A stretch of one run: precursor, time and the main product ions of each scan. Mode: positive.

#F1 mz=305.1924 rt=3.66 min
245.1653 17
211.0741 9
181.1039 7
180.1021 100
166.0839 9
162.0930 11
138.0918 33
124.0756 23
122.0951 11
121.0865 25
120.0805 34
108.0806 39
106.0650 7
95.0851 16

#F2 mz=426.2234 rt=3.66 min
426.2184 58
424.1995 5
385.0407 6
369.0630 6
341.1570 5
305.1893 17
294.1073 7
273.1248 10
224.1086 5
181.1039 14
180.1012 100
130.0644 5
126.0893 5
70.0687 5

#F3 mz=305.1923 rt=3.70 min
245.1648 14
181.1051 10
180.1024 100
167.0910 4
166.0860 10
162.0920 14
138.0914 26
134.0976 5
124.0753 34
122.0940 6
121.0882 23
120.0810 25
108.0805 34
95.0853 15

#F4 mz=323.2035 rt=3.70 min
245.1642 13
181.1036 7
180.1017 74
168.1020 20
166.0866 7
162.0883 6
156.1005 8
138.0904 18
124.0747 17
121.0878 6
120.0806 12
109.0846 7
108.0805 100
95.0857 10

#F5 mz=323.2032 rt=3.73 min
245.1655 16
181.1053 7
180.1017 78
168.1019 23
166.0849 12
162.0919 9
150.0896 12
138.0909 10
124.0751 18
121.0890 9
120.0800 12
109.0834 14
108.0805 100
95.0854 12

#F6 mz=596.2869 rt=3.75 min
294.0953 5
293.0989 14
292.0965 100
180.1014 11

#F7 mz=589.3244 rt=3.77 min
587.3150 47
587.2053 58
586.8047 74
586.3127 78
586.2355 51
511.1921 49
503.6610 37
472.3421 38
306.1896 43
305.1879 47
239.1104 42
180.1024 100
142.0350 44
133.0840 42

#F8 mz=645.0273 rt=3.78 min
643.3230 38
642.2374 47
631.2800 100
622.0231 40
532.0186 34
522.1969 47
303.1750 38
293.1869 38
243.1211 34
180.1041 36
147.1226 38

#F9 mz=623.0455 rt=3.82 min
558.0171 28
541.0088 5
540.0066 100
478.9756 5
477.9894 41
475.9946 19
455.9863 15
415.9755 14
413.9762 10
393.9757 18
351.9618 7
331.9531 7
180.1020 5

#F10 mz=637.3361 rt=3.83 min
512.2397 18
470.2602 7
469.2566 21
345.1751 15
344.1731 100
343.1661 28

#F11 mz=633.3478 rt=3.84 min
631.3177 24
631.2443 32
630.3282 31
512.2394 80
506.1928 19
472.7914 16
470.2739 19
469.2581 97
468.2459 20
366.1616 16
344.1764 100
343.1637 46
180.1019 32
116.0694 15

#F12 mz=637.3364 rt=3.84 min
633.8412 7
513.2391 7
512.2379 13
470.2612 7
469.2574 17
345.1793 21
344.1725 100
343.1657 42

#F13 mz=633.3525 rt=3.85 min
631.3203 40
630.8214 39
630.3279 47
618.2606 25
512.2351 68
469.2540 100
438.2425 26
344.1712 99
343.1750 30
188.0734 25
180.1024 27
177.1124 27
133.0830 33
89.0582 26

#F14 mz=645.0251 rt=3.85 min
643.2352 33
642.2502 43
596.2239 25
574.5635 27
513.1196 32
461.2492 25
451.6848 34
449.6588 26
358.1365 32
305.1882 33
293.1833 26
180.1037 100
173.0801 27
155.0717 25

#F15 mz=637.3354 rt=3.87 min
634.8387 6
634.3419 21
634.1890 4
633.8412 16
633.3370 6
622.0330 7
513.2482 5
512.2468 13
470.2606 6
469.2552 11
345.1729 19
344.1730 100
343.1674 22
180.0992 12

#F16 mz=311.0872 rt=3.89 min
245.1030 7
218.0222 4
173.0585 17
156.0766 100
156.0108 24
155.0686 6
154.0611 16
141.0536 9
127.0503 5
108.0445 68
92.0495 40
80.0498 4
65.0391 4

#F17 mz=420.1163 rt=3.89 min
420.1114 16
404.1115 7
403.0979 20
402.0961 100
374.1067 8
346.1086 15
341.0692 7
331.2148 9
318.1115 12
274.0867 8
268.0759 18
264.0663 7
234.1477 9
180.1022 7

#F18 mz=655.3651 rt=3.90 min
653.3342 70
653.2780 29
652.3351 100
638.6740 28
610.1755 28
539.2517 28
520.8221 24
439.1813 32
311.0855 29

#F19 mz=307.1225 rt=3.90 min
245.1042 4
230.0832 6
173.0587 16
156.0759 100
156.0084 10
154.0606 12
141.0520 11
127.0498 7
124.0211 4
121.0889 5
108.0441 87
95.0484 5
92.0497 44
65.0385 7

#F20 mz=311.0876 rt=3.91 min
245.1046 6
230.0779 5
173.0589 12
157.0800 6
156.0769 100
156.0117 23
155.0671 4
154.0612 14
141.0528 11
127.0505 7
126.0657 5
108.0446 65
92.0496 49
65.0396 5

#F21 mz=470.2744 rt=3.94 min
346.1847 25
345.1809 100
344.1721 9
286.1650 4
285.1598 6
180.1019 5
166.0863 17
126.0930 5
83.0848 7

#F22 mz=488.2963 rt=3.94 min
475.3683 4
474.3586 27
197.1149 8
196.1082 100
184.1088 4
180.1035 10
178.0974 26
128.0694 5
110.0725 6

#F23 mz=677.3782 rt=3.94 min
675.3638 35
674.8536 67
674.3503 100
657.2623 29
646.7180 30
530.2125 30
180.1023 30
173.0805 37

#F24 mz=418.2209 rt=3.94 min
402.0941 18
315.0819 5
311.1687 5
295.1460 11
294.1360 100
286.1819 8
258.9976 5
250.1395 5
235.1190 7
234.0434 6
220.0963 5
181.0973 7
172.1224 5
152.0309 5

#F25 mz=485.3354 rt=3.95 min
360.1521 7
345.1471 4
255.0588 5
199.1463 7
197.1118 6
196.1078 100
184.1127 4
180.1036 8
178.0965 33
168.1002 4
156.0756 9
152.0703 4
110.0709 13

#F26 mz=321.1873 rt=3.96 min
261.1633 6
197.0964 5
196.0961 10
178.0849 16
168.1012 32
151.0948 11
150.0918 76
137.0801 14
136.0758 82
126.0911 20
122.0975 10
109.0843 10
108.0805 100
83.0855 36

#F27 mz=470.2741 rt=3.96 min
346.1857 25
345.1809 100
344.1718 6
285.1606 7
272.1557 5
194.0816 4
180.1004 6
166.0853 6
156.0778 6
126.0900 6
83.0853 5

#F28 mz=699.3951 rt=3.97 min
697.2722 37
696.3670 100
644.0120 61
624.1125 24
581.2147 24
407.1078 26
305.1878 24
180.1005 41
177.1112 25
89.0610 27

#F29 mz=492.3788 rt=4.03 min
476.3730 5
475.3603 32
474.3596 100
180.1020 5
147.1156 4
137.0593 4
128.0702 10

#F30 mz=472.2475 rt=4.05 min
347.1598 12
303.1693 15
181.1035 10
180.1018 100
168.0643 6
138.0904 4
124.0769 7

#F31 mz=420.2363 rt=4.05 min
296.1478 25
295.1445 100
236.1276 5
235.1246 12
126.0896 5
83.0850 5

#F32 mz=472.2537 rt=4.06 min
348.1622 5
347.1626 14
304.1772 5
303.1713 16
181.1060 12
180.1020 100
168.1021 8
168.0676 8

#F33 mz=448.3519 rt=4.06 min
431.3357 38
430.3315 100
429.3147 19
428.3153 46
412.3220 6
383.2995 13
293.1280 7
274.2253 7
273.2212 32
255.2096 20
180.1007 13
161.1337 11
128.0708 17
107.0863 8

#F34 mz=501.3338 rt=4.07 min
485.3060 27
375.1978 32
321.1205 31
314.0961 30
232.0921 31
202.0648 34
193.0229 49
180.1003 100
156.0609 29
147.1203 30
135.1174 26
126.0858 33
95.0854 31
79.0528 34

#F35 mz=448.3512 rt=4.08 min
432.3377 5
431.3355 37
430.3319 100
273.2220 6
255.2113 5
161.1320 6
128.0706 13
100.0757 5

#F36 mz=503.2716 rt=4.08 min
442.1671 34
437.2296 41
340.0717 46
325.0725 51
308.1281 36
293.1880 48
282.1414 37
270.1064 44
240.9907 35
210.1228 63
202.0656 66
180.1009 100
166.0835 44
138.0909 69

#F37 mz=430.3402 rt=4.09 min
428.3210 97
416.0999 33
410.3023 54
340.2294 47
298.1153 32
270.1168 38
235.0491 34
229.1335 37
180.1040 49
161.1331 73
144.0811 36
131.0069 35
128.0703 100
108.0854 33

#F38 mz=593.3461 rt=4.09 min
591.3199 25
471.2761 15
470.2642 42
469.2568 24
468.2490 88
466.2342 10
346.1835 12
345.1797 46
344.1754 43
343.1651 100
314.1035 6
180.1025 9
84.0847 6
83.0873 12

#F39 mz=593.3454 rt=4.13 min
470.2601 5
469.2557 15
468.2495 16
345.1757 21
344.1721 100
343.1660 62

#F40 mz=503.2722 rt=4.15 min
473.2408 17
397.2260 20
384.1714 18
358.0966 21
335.1996 21
330.0938 33
302.1042 29
271.0987 43
184.1059 19
181.1036 37
180.1023 100
168.1014 34
137.0274 22

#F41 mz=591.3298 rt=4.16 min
471.2681 11
470.2651 100
346.1847 5
345.1817 56
344.1731 15
343.1647 8

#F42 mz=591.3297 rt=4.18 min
471.2670 11
470.2650 100
346.1833 6
345.1810 41
344.1730 12
343.1667 5

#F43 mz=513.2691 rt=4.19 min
469.2462 5
389.1819 17
388.1777 100
374.6649 5
243.0962 5
198.0900 8
191.0379 6
180.0991 7
168.1010 11
152.0710 5
138.0600 5
126.0913 9
108.0790 6

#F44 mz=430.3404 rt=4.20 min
412.3212 8
273.2201 14
255.2100 10
161.1330 23
156.1008 10
147.1161 8
145.1010 5
140.1073 6
129.0737 9
128.0701 100
107.0848 5
100.0750 19
99.0469 5
81.0337 6

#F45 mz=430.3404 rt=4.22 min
372.2899 6
273.2205 16
254.0813 6
201.0546 6
185.1380 6
161.1320 31
156.1030 10
140.1065 13
129.0736 9
128.0708 100
110.0609 6
107.0863 8
100.0756 15
95.0849 6

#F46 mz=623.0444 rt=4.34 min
558.0170 33
541.0070 14
540.0062 100
477.9910 28
475.9904 22
455.9878 12
415.9710 15
413.9782 11
393.9695 22
351.9617 5
331.9533 9
289.9424 9

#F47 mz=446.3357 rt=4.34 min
431.3335 20
430.3318 52
429.3215 28
428.3161 100
273.2199 6
180.1016 5
128.0690 27
126.0903 4

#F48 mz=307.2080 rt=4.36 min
247.1790 6
183.1217 7
182.1174 48
164.1071 12
136.1130 5
126.0919 6
123.0998 10
122.0964 100
108.0795 6
105.0701 4
83.0862 6

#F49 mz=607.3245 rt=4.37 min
347.1594 5
317.1510 10
304.1705 9
303.1705 61
182.1101 5
181.1066 21
180.1020 100

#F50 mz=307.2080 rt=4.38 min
247.1809 4
182.1173 38
164.1071 11
136.1122 6
126.0915 5
123.1004 9
122.0965 100
109.0880 4
108.0808 6
105.0695 4
83.0855 6

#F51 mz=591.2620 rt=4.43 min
483.1884 5
482.1978 8
458.2222 5
457.2225 16
456.2181 100
438.2048 7
414.1643 4
396.1584 14
309.1520 6
308.1447 19
292.1146 7
267.0993 5
266.0978 17
180.1015 7

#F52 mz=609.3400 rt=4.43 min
534.2052 5
511.5396 5
482.2630 6
439.2263 6
358.1864 8
317.1498 5
305.1930 6
305.1480 6
303.1702 27
182.0825 8
181.1063 20
180.1030 100
124.0734 6

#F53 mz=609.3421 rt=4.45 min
484.2422 7
305.1841 6
304.1769 9
303.1716 34
287.1399 6
181.1035 14
180.1023 100
124.0742 5

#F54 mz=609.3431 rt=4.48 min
304.1732 9
303.1700 32
182.0812 7
181.1043 12
180.1029 100
168.0992 4
164.0711 4
124.0758 5

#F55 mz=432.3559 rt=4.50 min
415.3370 28
414.3368 100
273.2211 4
255.2100 4
161.1308 4
112.0758 14
84.0827 4

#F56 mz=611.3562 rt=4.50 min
305.1872 11
303.1710 13
181.1060 7
180.1019 100

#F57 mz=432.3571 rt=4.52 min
415.3393 36
414.3356 100
273.2168 5
112.0757 25
84.0813 8

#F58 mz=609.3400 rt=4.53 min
484.2441 18
304.1733 4
303.1704 37
287.1402 5
182.0809 4
181.1057 13
180.1017 100

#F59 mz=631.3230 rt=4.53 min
625.3490 4
607.3030 5
333.1552 4
330.1517 14
329.1479 100
326.1577 6
325.1496 16
289.1613 5
206.0777 5
202.0827 9
181.1104 4
180.0995 8
146.0580 4

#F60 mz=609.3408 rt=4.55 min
484.2441 9
304.1744 5
303.1700 30
182.0823 6
181.1063 16
180.1019 100
124.0752 4

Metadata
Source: Homo sapiens
Instrument: maXis
Preparation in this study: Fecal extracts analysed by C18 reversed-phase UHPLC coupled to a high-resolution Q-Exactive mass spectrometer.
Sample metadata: material: feces; clinical group: ulcerative colitis
Title: IBD Severity Part 2 Human Samples
Keywords: Human, IBD, Fecal, Serum
